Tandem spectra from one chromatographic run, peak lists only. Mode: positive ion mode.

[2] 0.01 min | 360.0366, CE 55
mz,intensity
339.5550,93
293.9406,100
289.5430,96
116.0729,94
93.6346,97
86.3830,98
81.5654,93
62.2817,89
61.7746,78
60.5865,70
54.5954,78
54.1318,75
50.7206,98
50.0237,80

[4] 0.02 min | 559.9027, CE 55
mz,intensity
415.2837,88
261.9322,85
243.7997,100
225.1231,88
124.8604,88
75.1069,86
59.9104,87

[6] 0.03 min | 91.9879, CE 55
mz,intensity
88.0592,100
85.0472,71
79.0174,79
77.0630,79
75.9445,69
71.9188,74
71.0250,94
65.9183,65
64.9742,67
62.0165,80
59.0145,71
58.0533,73
57.0717,69
56.9851,89
54.0809,70
52.0582,76

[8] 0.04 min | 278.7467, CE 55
mz,intensity
124.1100,100
90.9476,93
84.7820,95
69.1056,78
66.0836,84
65.3694,74
62.7570,76
54.2812,82

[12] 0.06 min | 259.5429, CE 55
mz,intensity
253.6374,100
241.1983,100
113.6454,92
107.8115,98
100.7542,87
100.3497,100
76.8176,96
75.0431,89
74.2571,98

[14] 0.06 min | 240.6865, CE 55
mz,intensity
182.2029,88
162.2062,87
149.0562,100
95.9338,85
66.0423,80

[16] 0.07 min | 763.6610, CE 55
mz,intensity
760.4083,78
705.9478,100
565.9265,85
375.4568,88
148.8438,71
119.9137,69

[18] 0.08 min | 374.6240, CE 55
mz,intensity
167.5234,100
159.7058,93
122.7957,91
87.5998,85
86.8321,95
68.4543,83
65.9137,90
65.5822,87
62.1851,87
59.8362,81
55.6345,78
55.6196,86

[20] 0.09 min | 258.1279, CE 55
mz,intensity
214.8582,99
109.7038,96
94.7252,100

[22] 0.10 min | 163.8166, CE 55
mz,intensity
89.7652,89
80.2287,88
72.5837,92
70.5100,100
68.2394,80
66.7298,100
53.5371,75

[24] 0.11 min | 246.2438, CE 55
mz,intensity
225.5601,92
103.8209,96
83.2709,91
76.8850,100
72.3230,94
68.4266,93
66.4478,93
58.3502,98
55.5320,74
51.2534,90

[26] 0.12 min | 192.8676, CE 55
mz,intensity
191.0057,100
168.2193,88
156.8802,96
115.9461,81

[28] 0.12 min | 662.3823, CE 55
mz,intensity
297.5907,84
112.2154,87
99.5460,75
96.0885,100
70.0949,83
62.9782,74
57.5034,67

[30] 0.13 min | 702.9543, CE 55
mz,intensity
354.1389,100
266.8372,82
188.7958,82
50.9329,64

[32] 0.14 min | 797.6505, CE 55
mz,intensity
707.7445,100
491.1131,99
438.3742,94
285.8460,95

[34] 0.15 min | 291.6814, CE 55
mz,intensity
275.8002,84
224.6207,94
156.9288,100
64.6294,78
57.2386,83

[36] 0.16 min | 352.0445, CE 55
mz,intensity
81.3729,100
68.2832,83
57.5001,79
50.6748,80

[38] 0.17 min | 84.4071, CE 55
mz,intensity
70.4418,99
56.3333,100

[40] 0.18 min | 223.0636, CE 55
mz,intensity
193.8028,96
109.0526,100
91.9854,93
61.0865,67

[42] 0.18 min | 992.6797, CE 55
mz,intensity
950.0661,100
783.5142,98
628.0795,94
483.5341,90
68.9181,84

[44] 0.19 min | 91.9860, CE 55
mz,intensity
63.4150,100
54.4998,92
53.1610,86

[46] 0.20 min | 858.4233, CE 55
mz,intensity
630.7196,100
434.7916,91
216.0671,82
70.9316,78
69.0051,76

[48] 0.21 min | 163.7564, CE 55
mz,intensity
145.5801,100
77.6722,93
68.6163,100
59.0201,90
50.9198,76

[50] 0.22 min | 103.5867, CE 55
mz,intensity
90.9672,94
68.0074,81
59.7601,100
58.9065,96

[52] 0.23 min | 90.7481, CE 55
mz,intensity
89.1842,89
79.1349,100
63.2281,89

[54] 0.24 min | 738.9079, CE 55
mz,intensity
725.3123,100
235.4007,84
135.3203,97
91.1763,82
89.6362,84
81.2338,78
67.4154,74

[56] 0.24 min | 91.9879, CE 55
mz,intensity
88.5738,96
73.1744,100
64.5688,100
60.2312,92
59.2082,87
50.0066,73

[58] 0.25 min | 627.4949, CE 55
mz,intensity
368.3805,94
206.1431,100
180.8892,79
65.0414,72

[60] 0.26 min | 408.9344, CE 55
mz,intensity
188.7421,100
163.6876,94
86.9001,89
59.6523,76
56.5534,89
55.5874,80

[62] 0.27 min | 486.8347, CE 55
mz,intensity
472.9244,80
361.7236,100
195.1366,80
155.0575,76
74.0170,71

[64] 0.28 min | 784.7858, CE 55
mz,intensity
461.4096,85
455.3579,87
255.5069,84
140.8349,84
125.7051,81
121.7575,100
113.2384,89
111.3329,81
85.1956,82
74.1101,85
73.2773,72
57.1528,71

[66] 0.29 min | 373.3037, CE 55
mz,intensity
215.3756,95
194.1530,85
158.9184,100
140.7699,92
87.6513,88
80.7830,88
78.7979,81
60.6843,92
59.0847,76
50.5425,73

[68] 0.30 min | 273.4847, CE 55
mz,intensity
159.7459,96
159.5372,87
123.6922,91
108.7650,85
101.3196,96
82.6245,100
75.3072,97
50.1212,83

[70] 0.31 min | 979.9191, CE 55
mz,intensity
250.9580,82
242.4686,82
218.7952,88
197.5155,100
121.5913,75
71.5653,82

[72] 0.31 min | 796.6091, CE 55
mz,intensity
766.9089,95
680.4439,95
455.0473,93
91.9855,100
72.8822,79

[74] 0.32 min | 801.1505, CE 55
mz,intensity
576.0582,86
522.9885,88
499.6927,83
416.9744,100
361.1901,98
230.8503,80
176.1470,87
173.9426,69
119.1184,92

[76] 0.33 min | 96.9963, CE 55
mz,intensity
88.1586,100
51.1421,91

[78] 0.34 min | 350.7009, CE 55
mz,intensity
259.7197,100
158.1739,82
122.6395,79
76.1811,72
70.3798,83
60.5389,85
51.0860,67

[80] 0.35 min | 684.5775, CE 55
mz,intensity
642.0434,100
494.3944,83
331.9074,85
178.9140,73
104.9665,84
99.1026,93

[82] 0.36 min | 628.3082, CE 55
mz,intensity
573.8759,84
504.0730,100
311.3551,82
303.0511,84
79.0350,75

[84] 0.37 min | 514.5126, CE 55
mz,intensity
305.1376,100
261.0179,96
225.6691,91
132.8347,93
89.1946,76
74.4607,86
72.4948,80
53.3119,92

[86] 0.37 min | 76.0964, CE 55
mz,intensity
69.5878,100
54.6501,80
54.5962,81
53.3834,77

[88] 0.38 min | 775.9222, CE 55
mz,intensity
263.0319,100
226.2675,84
98.6593,91
95.6716,90
85.6340,83
72.8001,87
56.7431,67
56.1804,81
55.6233,75

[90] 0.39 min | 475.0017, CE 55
mz,intensity
336.1028,82
181.3062,90
148.6453,75
108.6148,100
84.6071,74
82.0123,80
76.8632,68
74.1303,59
64.8677,64
56.0979,65
50.6707,64

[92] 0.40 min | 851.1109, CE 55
mz,intensity
692.1932,88
461.9711,100
385.7940,72
192.9536,87

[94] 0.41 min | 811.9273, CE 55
mz,intensity
651.9888,100
610.5469,83
435.8899,83
205.8447,94
183.2025,84
178.1134,94
112.1469,80
81.9674,78

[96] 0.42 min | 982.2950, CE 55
mz,intensity
714.3240,100
343.1638,100
215.2434,93
68.4827,80

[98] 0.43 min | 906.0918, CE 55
mz,intensity
747.7772,78
567.4540,92
314.8834,100
280.9913,78
150.8407,78
91.1062,74

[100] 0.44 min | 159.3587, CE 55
mz,intensity
120.6327,97
83.7757,100
67.0381,88
51.2089,77
50.5951,89

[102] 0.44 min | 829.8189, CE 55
mz,intensity
478.8776,90
360.3411,100
284.1885,90
268.7198,95

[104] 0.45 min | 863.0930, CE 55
mz,intensity
251.9936,100
137.1762,81
103.7188,85

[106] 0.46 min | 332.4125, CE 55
mz,intensity
303.9582,93
292.9186,98
130.9702,93
130.0579,100
94.9576,97

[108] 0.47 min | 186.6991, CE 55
mz,intensity
107.0638,91
100.9717,93
72.9494,100
72.0225,91

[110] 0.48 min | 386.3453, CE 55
mz,intensity
319.1691,100
318.3815,93
295.0857,96
72.0902,85
65.0722,83

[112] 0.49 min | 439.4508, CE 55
mz,intensity
314.5309,79
249.3683,100
230.6139,73
225.6526,85
140.5562,76
118.8781,77
102.4427,91

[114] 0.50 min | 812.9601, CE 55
mz,intensity
736.7449,100
104.3932,93
100.5521,75
96.3667,76
74.4899,75

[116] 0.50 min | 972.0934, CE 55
mz,intensity
661.9236,95
597.4343,92
339.4313,83
249.3750,85
173.9693,100
147.2997,89
147.2870,85
90.8034,89
83.5223,86
69.5389,73

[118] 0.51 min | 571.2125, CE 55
mz,intensity
418.5818,87
330.8369,78
296.5440,88
239.7496,87
172.6869,88
99.3712,100
74.1962,59
68.2898,65
60.1738,71
54.3508,74
53.6120,61

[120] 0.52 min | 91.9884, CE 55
mz,intensity
79.4955,90
71.7632,91
70.4972,100
52.2792,84

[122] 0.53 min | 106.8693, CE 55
mz,intensity
103.3837,100
101.4705,86
97.0506,86
86.9710,78
73.3858,87
69.9620,74

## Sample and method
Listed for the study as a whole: Human (Intestinal bacteria), Mouse (Intestinal bacteria), Bacteroides (B.fragilis and B.thetaiotaomicron)
Mass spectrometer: Thermo Q-Exactive HF
Sample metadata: treatment: 13C-labelled inulin tracer; material: culture medium supernatant; method: Fmoc-derivatization-LC-HRMS; time: 24 h
Dataset: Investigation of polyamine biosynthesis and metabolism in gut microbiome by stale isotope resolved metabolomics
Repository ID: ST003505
